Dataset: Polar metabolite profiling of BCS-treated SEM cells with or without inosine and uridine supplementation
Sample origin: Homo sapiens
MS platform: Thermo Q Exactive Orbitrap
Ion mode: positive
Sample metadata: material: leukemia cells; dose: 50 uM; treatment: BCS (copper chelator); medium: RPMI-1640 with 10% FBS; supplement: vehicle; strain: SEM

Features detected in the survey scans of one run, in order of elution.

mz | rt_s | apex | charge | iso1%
91.054 | 154 | 3.4e5 | - | -
490.831 | 154 | 3.0e5 | - | -
661.423 | 154 | 2.6e5 | - | -
804.552 | 154 | 2.4e5 | - | -
155.107 | 154 | 2.3e5 | - | -
172.133 | 155 | 4.7e5 | - | -
177.112 | 155 | 3.6e5 | - | -
797.586 | 155 | 3.4e5 | - | -
205.086 | 156 | 5.8e5 | - | -
135.080 | 156 | 3.7e5 | - | -
192.069 | 156 | 3.4e5 | - | -
174.112 | 156 | 3.3e5 | - | -
190.050 | 156 | 2.9e5 | - | -
171.121 | 157 | 3.7e5 | - | -
282.279 | 157 | 3.5e5 | - | -
609.398 | 157 | 3.3e5 | - | -
448.987 | 157 | 3.0e5 | - | -
749.474 | 157 | 2.9e5 | - | -
625.395 | 157 | 2.9e5 | - | -
667.442 | 158 | 3.0e5 | - | -
735.961 | 158 | 2.9e5 | - | -
587.387 | 158 | 2.7e5 | - | -
124.112 | 159 | 5.8e5 | - | -
771.605 | 159 | 2.7e5 | - | -
691.934 | 159 | 2.3e5 | - | -
253.128 | 161 | 6.6e5 | - | -
169.097 | 161 | 3.6e5 | - | -
125.096 | 161 | 3.5e5 | - | -
152.107 | 161 | 3.3e5 | - | -
147.092 | 161 | 2.3e5 | - | -
230.248 | 161 | 2.1e5 | - | -
825.487 | 162 | 3.8e5 | - | -
869.513 | 162 | 3.0e5 | - | -
438.378 | 162 | 2.1e5 | - | -
214.144 | 162 | 2.0e5 | - | -
444.379 | 163 | 4.2e5 | - | -
270.154 | 163 | 3.9e5 | - | -
144.066 | 163 | 3.8e5 | - | -
612.555 | 163 | 2.5e5 | - | -
190.108 | 163 | 2.3e5 | - | -
